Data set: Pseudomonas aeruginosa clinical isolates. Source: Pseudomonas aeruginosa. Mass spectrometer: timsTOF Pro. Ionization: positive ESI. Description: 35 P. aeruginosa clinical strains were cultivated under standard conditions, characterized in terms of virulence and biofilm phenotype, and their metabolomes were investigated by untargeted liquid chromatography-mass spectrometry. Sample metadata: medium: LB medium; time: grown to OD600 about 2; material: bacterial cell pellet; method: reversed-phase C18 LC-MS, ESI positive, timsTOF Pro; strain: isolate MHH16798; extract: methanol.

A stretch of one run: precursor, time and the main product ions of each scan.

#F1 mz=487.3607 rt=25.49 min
mz,intensity
73.0645,2
81.0192,10
82.0213,5
90.9813,4
94.0264,2
149.0937,6
156.9551,3
158.9652,4
165.1120,6
173.1144,4
173.1373,3
184.1113,5
193.1159,3
194.1163,19
204.0849,4
216.9211,4
222.1293,5
240.1569,3
249.1609,7
284.9582,5
284.9896,3
350.9860,4
390.3289,4
398.2296,3
434.1906,5
442.4125,8
485.4944,4
487.3612,100

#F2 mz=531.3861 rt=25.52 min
mz,intensity
81.0156,3
90.9765,6
131.0724,4
158.9653,3
175.1329,3
184.1134,4
187.0877,3
210.1089,5
222.1249,6
226.9508,3
249.1512,3
259.0839,4
267.1993,3
278.1921,4
318.2176,3
329.2401,2
334.2515,3
394.1239,3
394.3463,5
398.2767,4
410.3826,3
463.3953,3
464.2692,3
473.2994,2
488.3073,3
500.4175,5
529.3756,3
531.3852,100

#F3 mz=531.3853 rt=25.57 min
mz,intensity
94.0250,6
135.1149,4
158.1018,5
158.9602,6
175.1018,6
183.1050,6
198.1306,5
202.1221,7
212.1400,4
221.1213,4
237.1456,4
250.1588,4
251.1644,4
261.1442,4
277.1783,5
287.1232,4
299.1524,4
306.1292,4
331.2331,4
362.2788,5
381.3332,4
388.3021,3
396.6767,5
495.3882,3
512.4302,4
516.2460,4
529.4625,5
531.3859,100

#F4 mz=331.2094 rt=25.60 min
mz,intensity
93.0695,8
98.9883,8
113.0618,6
151.1106,6
157.0866,4
158.0943,9
170.0967,5
172.1118,6
174.1262,6
194.1165,5
199.1320,7
209.1175,9
221.1210,5
244.0969,4
244.1104,5
258.1285,6
265.1101,12
299.1537,7
301.1748,5
331.2103,100

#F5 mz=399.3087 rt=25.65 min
mz,intensity
52.9618,3
55.0546,8
72.0444,8
81.0174,5
104.9936,6
184.1175,5
195.1210,3
198.1307,9
210.0385,3
223.1720,9
397.3328,4
399.3084,100

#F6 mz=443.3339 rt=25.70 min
mz,intensity
121.0856,6
203.1681,7
205.0425,5
248.1454,5
249.0671,4
250.1766,4
270.1241,8
367.2152,4
371.2528,7
397.2025,3
443.3345,100

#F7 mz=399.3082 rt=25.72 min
mz,intensity
81.0178,14
82.0214,10
90.9762,14
117.0897,5
136.0768,4
137.0750,6
145.0916,7
148.1143,9
171.0961,6
174.0501,6
174.1274,5
179.0763,6
193.1207,6
194.1168,4
196.0362,6
198.1286,6
204.1770,7
219.2144,8
228.1778,3
263.1710,9
368.1792,4
399.3079,100

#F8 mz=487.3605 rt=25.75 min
mz,intensity
59.0600,6
81.0179,4
90.9772,5
122.0554,4
123.0639,3
150.0868,5
158.9616,4
165.1154,3
175.0583,3
184.1141,4
192.1003,3
194.1128,10
195.1200,4
199.1298,3
200.0989,5
205.0916,6
216.9237,3
217.0456,3
220.1136,2
226.9489,4
258.1847,4
262.1255,4
277.1807,3
290.1906,2
329.3016,2
419.4553,3
433.3640,3
487.3609,100

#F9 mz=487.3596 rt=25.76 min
mz,intensity
69.0449,3
80.9479,3
81.0168,7
109.0501,3
150.0887,4
165.1152,4
167.0163,3
189.1042,2
193.1115,3
194.1141,11
216.9235,3
226.9508,2
230.1894,3
262.1586,2
289.1829,2
290.1513,3
290.1855,3
294.2227,3
307.2263,3
358.3494,3
360.7560,3
375.2884,3
415.2416,2
430.3511,2
445.3481,2
447.3673,2
485.3765,2
487.3596,100

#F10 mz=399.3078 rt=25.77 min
mz,intensity
59.0595,5
69.0712,6
81.0186,26
81.0369,3
94.0261,4
101.0727,4
101.0978,5
122.0585,5
158.9614,3
165.1118,4
184.1103,9
194.1170,5
210.1088,4
211.0660,3
211.1144,3
217.0849,4
226.9532,3
248.1462,5
357.2488,4
370.3382,5
390.2453,3
399.3085,100

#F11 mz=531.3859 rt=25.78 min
mz,intensity
90.9745,5
132.0807,4
135.0039,3
159.9646,4
174.1268,4
208.1145,4
224.1286,6
225.1462,3
226.9491,5
235.1282,4
248.1484,6
278.1529,3
279.1941,4
280.1139,5
280.2080,4
291.1903,4
293.2053,4
295.1509,3
311.1554,4
343.0906,4
344.3288,5
348.2715,3
360.2654,4
403.3212,4
416.2360,4
422.3550,3
447.3871,3
531.3863,100

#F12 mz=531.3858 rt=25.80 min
mz,intensity
90.9767,12
95.0873,4
132.9895,5
135.0818,4
179.1082,3
182.0963,5
185.0696,5
203.0837,3
212.1426,2
214.1602,4
216.9257,3
221.9727,3
222.1243,4
238.1593,4
239.1581,5
249.1508,4
250.1569,7
268.1195,5
268.2036,4
350.2820,4
353.2057,3
360.2690,3
404.3327,3
432.3602,4
473.7792,5
478.4461,3
529.4438,8
531.3864,100

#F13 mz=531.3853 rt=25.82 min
mz,intensity
90.9768,5
100.0780,3
158.9638,5
164.1061,3
171.0893,4
173.0795,5
174.1261,3
184.1132,3
203.0279,4
203.0815,5
210.1318,3
258.9553,2
264.2936,3
265.1841,2
276.1749,3
278.1916,4
290.1883,3
295.1126,3
302.2819,3
318.2174,3
428.1756,2
439.7104,5
502.4440,2
515.4588,3
529.4304,3
529.4633,9
529.5528,3
531.3848,100

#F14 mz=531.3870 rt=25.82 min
mz,intensity
89.0603,4
89.1155,2
90.9767,9
130.0745,5
144.0794,4
158.9635,7
185.0711,3
186.1202,3
192.0382,3
196.1150,3
200.9580,4
210.1300,4
224.1449,3
240.1700,3
278.1860,2
332.2350,6
346.2563,3
360.2695,4
368.3291,2
439.2405,3
460.3852,3
474.2435,3
489.4288,3
490.4065,3
500.4237,4
516.4356,3
529.5530,4
531.3856,100

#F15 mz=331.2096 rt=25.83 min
mz,intensity
64.9777,7
98.9848,5
104.8797,4
123.0444,7
134.0958,10
143.0724,4
168.0809,3
169.0459,5
173.0942,7
259.1340,4
265.0642,6
265.2349,3
273.1263,4
283.1227,7
285.1357,4
302.1826,8
309.0145,5
315.1859,4
331.2084,100

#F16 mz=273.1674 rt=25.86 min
mz,intensity
80.9478,5
118.0661,5
119.0063,7
130.0639,5
132.9661,3
159.0687,4
172.9906,11
183.0770,9
190.1184,5
204.0629,6
227.0245,4
237.1950,4
256.2059,6
273.1673,100

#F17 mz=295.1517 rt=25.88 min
mz,intensity
90.9770,100
123.0425,14
158.9641,32
295.1507,5

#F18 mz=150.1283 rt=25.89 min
mz,intensity
53.0395,7
64.9296,5
77.0388,9
78.0475,5
79.0531,9
81.0554,6
81.0691,4
93.0699,7
106.0647,3
107.0719,3
108.8998,3
114.1509,3
120.0798,5
122.0964,8
134.0976,10
135.1033,9
150.1275,100

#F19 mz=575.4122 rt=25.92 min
mz,intensity
69.0695,6
81.0681,5
95.0870,5
96.0811,7
160.1096,5
179.1079,6
185.1183,4
186.1394,3
190.1247,4
191.1246,5
222.1274,5
244.2066,7
263.1636,5
281.2065,6
296.0911,5
307.2318,5
322.2506,4
332.2381,4
365.3047,3
366.3173,4
382.3466,4
395.3452,4
434.3749,5
435.2970,5
502.4385,4
533.2914,3
573.5126,7
575.4104,100

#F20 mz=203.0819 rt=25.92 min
mz,intensity
54.0350,12
102.0459,17
106.0628,16
115.0563,9
116.0507,9
130.0632,8
133.0773,16
140.0488,7
157.0781,24
167.0569,9
184.0644,9
185.0698,98
186.0744,18
190.9951,15
203.0794,100

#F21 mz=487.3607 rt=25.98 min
mz,intensity
80.9481,3
81.0176,7
90.9741,3
122.0570,4
144.0777,4
145.1045,3
149.0213,2
158.9629,4
165.1096,3
171.1042,3
186.1264,2
188.0906,3
193.1093,3
194.1122,8
218.1926,3
248.1067,2
306.2451,2
329.2141,2
346.1667,2
350.2286,4
372.3647,2
386.3786,2
423.3394,3
443.2429,5
471.2620,2
471.3921,2
485.4875,3
487.3611,100

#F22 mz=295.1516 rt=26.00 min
mz,intensity
90.9771,100
123.0405,17
158.9633,24
226.9513,5
237.1106,7
295.1517,5

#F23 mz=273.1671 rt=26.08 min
mz,intensity
62.9275,16
62.9804,12
104.9955,8
148.0850,8
156.0955,9
158.0939,11
218.9923,9
220.9894,7
273.1682,100

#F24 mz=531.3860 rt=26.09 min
mz,intensity
90.9771,6
158.9661,3
168.0808,4
185.1063,4
190.9265,4
202.1219,4
209.1109,3
210.1321,3
223.1425,4
230.1895,5
237.1455,4
238.1582,4
261.0706,4
262.1577,3
276.1696,3
276.1820,5
313.1694,4
391.3225,4
402.3116,5
420.3543,3
431.3463,3
445.3501,4
498.2915,3
500.4235,3
503.4470,3
529.4262,3
529.5541,5
531.3864,100

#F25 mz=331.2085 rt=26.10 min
mz,intensity
69.0696,10
80.9737,6
94.0632,10
118.0648,8
119.0869,7
122.0953,11
134.0947,10
158.0976,6
158.9638,10
171.1060,8
172.1117,10
173.1145,8
182.0971,5
183.1028,9
191.1023,4
197.1503,5
199.1297,6
208.1103,6
258.1293,9
259.1373,5
271.1354,5
289.1501,6
296.3309,4
299.1529,8
300.1555,6
301.1685,7
317.1970,6
331.2105,100

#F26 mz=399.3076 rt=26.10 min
mz,intensity
62.9820,5
81.0186,5
82.0214,6
95.0322,5
101.0713,3
122.0559,5
134.0951,3
149.1206,5
158.9634,2
182.0969,10
187.0602,6
198.0472,3
198.1269,4
226.9482,3
253.1481,3
263.1238,6
399.3090,100

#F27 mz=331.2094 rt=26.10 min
mz,intensity
70.0646,14
111.0423,8
132.0809,11
143.0540,13
157.0831,17
158.0992,14
170.8805,6
171.1042,8
174.1254,16
184.1159,7
185.1084,9
210.1289,7
217.2070,11
224.1474,8
244.1111,9
258.1192,10
258.1310,11
258.2030,5
259.1318,13
265.1757,10
270.1116,8
273.1715,9
285.1379,6
287.1501,7
289.1802,7
315.1861,6
331.2108,100

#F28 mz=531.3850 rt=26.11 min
mz,intensity
87.0441,3
90.9815,3
101.0710,5
174.1263,3
181.0917,4
182.0947,3
191.0284,3
193.0401,4
198.1269,5
214.1540,3
231.1940,3
244.0739,2
250.1589,3
250.8934,2
261.1487,3
268.2035,2
279.1934,5
280.2079,3
309.2457,6
328.1049,4
329.1629,2
334.2600,3
379.3219,4
395.2800,2
416.3182,2
419.2444,2
463.3325,3
531.3849,100

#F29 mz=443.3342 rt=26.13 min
mz,intensity
90.9776,4
97.0257,4
101.0677,5
121.0928,4
134.0987,6
174.1289,6
175.0746,3
197.1022,7
230.0967,2
233.0785,4
240.1410,5
251.0899,4
274.1529,4
306.1007,2
372.3613,3
425.3986,2
441.4244,4
443.3339,100

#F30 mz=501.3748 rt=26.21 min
mz,intensity
83.0849,7
90.0618,7
90.9769,10
92.9834,5
99.0458,8
101.0714,6
102.1281,6
150.1268,7
162.9959,7
173.1122,7
181.1463,4
189.0605,4
190.1057,6
191.0769,5
191.1674,4
207.0980,5
210.1295,6
216.0824,7
218.0995,9
230.9866,11
276.1723,6
278.0820,4
330.3127,4
378.2885,4
399.3809,5
400.2702,4
499.3599,4
501.3754,100

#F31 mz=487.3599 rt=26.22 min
mz,intensity
80.9481,4
81.0194,14
83.0854,3
90.9744,7
135.1113,5
150.0885,5
158.9660,3
165.1118,4
194.1128,8
195.1008,4
195.1210,5
197.1050,7
210.1116,4
210.1246,4
235.1258,3
238.1202,5
306.2190,4
306.2432,8
343.0648,3
351.1853,3
356.1745,3
366.3076,3
373.2645,3
395.2133,3
430.4326,3
442.3625,3
485.4869,3
487.3595,100

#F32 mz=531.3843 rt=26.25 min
mz,intensity
101.0712,5
119.0891,8
138.1263,7
146.0994,6
158.0952,5
158.9632,3
174.1341,5
175.1351,4
183.1133,7
184.1118,4
198.0807,6
212.1447,5
234.1276,5
240.1746,5
253.0903,5
276.1644,4
292.2049,4
362.2794,6
370.1240,5
432.3603,5
448.3978,7
456.4924,5
514.4456,5
515.2968,5
529.3354,5
529.4006,7
529.4617,4
531.3863,100

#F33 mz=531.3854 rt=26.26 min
mz,intensity
69.0722,4
90.9761,12
140.0340,6
211.1371,4
226.9504,4
227.1659,4
235.1212,6
263.1669,4
266.1975,5
288.0881,4
294.2254,5
322.2526,5
332.2351,5
348.2745,3
350.2839,4
354.3138,4
375.2791,6
390.2197,5
401.3089,5
402.3175,4
404.2061,3
407.9804,4
464.3578,5
500.4303,5
512.4828,4
529.4053,3
529.4575,4
531.3860,100

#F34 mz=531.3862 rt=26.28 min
mz,intensity
89.0587,5
105.0448,4
130.1572,5
158.9635,5
174.1325,5
177.1501,3
186.9992,4
193.0723,3
198.1268,5
240.1721,3
278.1899,4
280.2051,6
308.2365,7
310.2530,4
318.2225,4
320.2299,6
320.2434,4
326.2126,3
342.2001,5
389.3094,3
395.2852,3
447.3752,3
459.3842,4
465.3073,3
491.4314,3
529.4199,4
529.4739,10
531.3847,100

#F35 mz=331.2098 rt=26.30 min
mz,intensity
91.0537,16
118.0629,6
157.0923,5
158.0973,7
165.0475,3
171.1054,8
171.1998,7
181.0850,4
238.1634,5
241.2647,8
243.0810,5
257.1433,6
258.1285,5
271.1295,4
273.1336,6
286.1408,6
286.1715,4
299.1543,7
301.1870,3
331.2102,100

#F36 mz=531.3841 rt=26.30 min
mz,intensity
74.0050,4
90.9755,5
194.0946,4
195.1448,4
203.0813,3
223.1332,5
226.9541,5
248.1429,2
251.1595,4
260.9405,2
264.1769,4
267.1574,2
278.1364,5
320.2443,4
322.2451,2
353.1258,4
354.3199,2
362.2819,5
374.1939,4
420.3669,4
421.7958,5
444.3553,2
446.3362,5
486.2220,3
491.4210,4
529.4086,4
529.4531,6
531.3864,100

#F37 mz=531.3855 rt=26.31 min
mz,intensity
67.0551,4
90.9768,17
158.9618,6
163.1379,4
185.0716,5
198.1205,6
203.0794,3
222.1295,4
236.1459,4
237.1486,5
249.1562,4
252.1813,5
265.1919,5
278.1871,3
283.1539,5
306.2077,3
321.2412,4
337.1803,6
359.2523,4
366.1946,5
420.3576,4
448.3961,4
487.4156,4
529.3644,5
529.4010,3
529.4413,5
529.4603,5
531.3865,100

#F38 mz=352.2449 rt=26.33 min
mz,intensity
80.9463,10
81.0182,100
90.9760,13
94.0272,33
95.0338,12
108.0439,10
123.0407,12
125.0969,14
133.0871,14
135.0760,9
148.9351,12
149.0944,9
150.0906,36
164.1061,10
165.0872,7
165.1130,14
174.1267,7
178.1191,9
183.1217,11
192.1002,8
194.1149,82
195.1088,17
195.1192,33
209.0740,9
210.1085,32
237.1126,8
238.1029,13
293.1408,11

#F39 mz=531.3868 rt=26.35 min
mz,intensity
59.0490,6
90.9759,6
154.0668,5
158.9634,11
171.1062,3
186.1280,4
191.0272,4
197.1194,3
207.0979,4
226.9532,6
236.1381,4
238.1580,4
256.2313,6
260.1469,3
265.1814,4
278.1452,5
290.1858,5
311.1388,5
322.2505,3
348.2635,4
360.2688,4
388.2932,3
418.3526,4
419.3428,5
431.1870,3
432.3590,4
448.3934,5
531.3857,100

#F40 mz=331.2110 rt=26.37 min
mz,intensity
55.0556,11
79.0538,4
85.0628,3
100.9879,7
104.9940,6
114.9902,3
134.0929,7
158.0946,12
172.1103,8
174.1309,6
182.0943,5
183.0650,7
194.1167,4
195.1210,4
218.0839,4
223.1371,5
258.1259,6
274.1682,7
275.1502,5
285.1373,7
287.1498,5
300.1577,6
301.1582,4
302.2258,6
316.1907,4
331.2112,100

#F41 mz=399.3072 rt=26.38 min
mz,intensity
74.0960,7
81.0180,19
90.9782,7
150.0924,5
158.9653,5
167.0745,7
172.1094,4
180.1011,6
194.1138,16
197.0808,7
198.1290,5
204.0318,4
210.1083,5
241.0871,4
257.0977,4
304.0042,6
357.2687,3
397.3668,6
399.3076,100

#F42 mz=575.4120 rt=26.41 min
mz,intensity
158.0978,5
162.1232,5
197.1174,4
205.1746,5
213.1153,4
214.1623,5
224.1448,4
236.1411,4
243.9430,3
246.1211,4
254.9784,5
261.1186,5
286.1977,6
298.1450,4
308.2326,4
309.2402,4
324.1776,4
393.3347,4
394.3393,4
406.3490,4
419.3468,3
420.3586,3
441.2885,5
448.3851,3
464.4355,3
532.3951,5
573.5231,12
575.4108,100

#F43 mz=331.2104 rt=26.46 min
mz,intensity
98.9828,15
115.0551,8
131.9619,6
143.0713,6
159.0999,7
181.0875,10
185.1160,6
194.0230,7
198.1267,9
221.0682,5
229.0800,5
257.8621,4
258.1290,8
265.1411,5
286.1482,10
287.1533,5
315.1492,9
315.1777,5
331.2108,100

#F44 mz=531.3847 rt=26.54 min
mz,intensity
82.9455,4
92.9834,4
132.0893,5
135.0034,4
158.0960,3
158.9675,4
176.1405,4
223.1321,4
224.1445,3
251.0453,4
256.2032,3
259.0893,3
267.1914,3
278.1063,3
290.1966,3
298.2506,3
309.2351,4
322.2506,3
333.2474,4
347.2516,3
350.2775,3
395.2048,4
397.1630,3
517.4474,3
524.3585,4
529.4540,8
529.5567,3
531.3848,100

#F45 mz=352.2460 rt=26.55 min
mz,intensity
59.0488,5
80.9494,7
81.0177,100
94.0279,11
109.0504,8
123.0395,4
150.0879,8
151.0913,5
164.9221,6
165.1122,14
179.1041,6
191.1031,5
192.1005,4
194.1146,19
195.1206,7
210.1057,8
210.1250,4
223.0906,9
237.1057,4

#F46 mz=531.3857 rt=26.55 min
mz,intensity
85.1048,7
90.9755,5
135.1169,6
158.9638,5
192.0834,5
198.1268,3
224.1449,6
232.1077,4
235.1275,3
239.1632,6
264.1683,3
266.1928,4
278.1888,4
279.1075,4
320.2364,3
329.1970,3
377.2961,3
392.2418,4
401.3029,3
418.3400,3
446.3870,4
460.3922,4
474.3976,3
485.2976,3
496.3308,3
516.4029,4
529.4545,12
531.3842,100

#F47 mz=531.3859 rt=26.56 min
mz,intensity
132.0806,5
158.1528,3
158.9697,4
174.1261,5
176.9565,5
177.1545,4
186.1239,5
197.1161,2
208.1122,4
214.1591,7
221.1193,4
224.1430,10
232.0927,3
242.1897,5
282.2246,5
292.2115,5
304.2088,3
332.2438,3
335.2610,3
345.1967,4
349.1328,4
374.2822,3
388.3281,2
433.3676,2
443.3393,4
448.3949,2
515.1816,2
531.3867,100

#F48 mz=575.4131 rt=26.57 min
mz,intensity
133.0860,5
184.1137,14
195.1225,3
198.1270,5
200.1332,6
222.1297,5
228.1732,11
238.1755,6
252.1738,6
254.1035,5
283.2206,4
286.2521,3
292.2054,5
308.2404,6
313.2130,3
324.2675,8
350.2806,6
368.3352,5
463.4361,4
501.4188,3
531.3824,5
532.4883,5
533.4902,6
572.3203,6
573.3539,7
573.4319,5
573.5247,6
575.4128,100

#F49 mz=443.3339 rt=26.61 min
mz,intensity
101.0703,3
177.1502,5
191.0819,3
207.1416,4
214.1606,6
246.2212,6
309.1308,4
341.1665,3
441.2959,7
443.3348,100

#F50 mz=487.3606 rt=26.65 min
mz,intensity
80.9463,2
81.0156,4
105.0452,4
150.0901,6
158.9595,3
165.1161,5
166.1181,2
171.1037,4
173.0564,4
183.1006,5
187.0958,4
194.1160,10
195.1145,3
204.0787,4
210.1241,3
220.1251,4
221.1212,3
226.9622,3
251.1598,5
264.1785,4
266.1721,3
274.1631,4
284.9950,2
288.2633,5
317.2039,2
332.2032,3
442.4422,2
487.3593,100

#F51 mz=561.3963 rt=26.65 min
mz,intensity
58.0762,16
101.0693,9
132.0790,12
134.0964,15
146.0953,12
158.0953,19
174.1245,8
184.1114,8
198.1268,16
203.1653,15
227.0728,8
235.1328,12
236.1407,11
237.1143,14
269.1236,12
279.1884,9
320.2337,11
335.1827,13
337.2719,9
351.1732,12
352.2964,9
366.3320,8
376.3029,11
516.4561,12
559.2932,11
559.3417,8
559.5123,26
561.3986,100
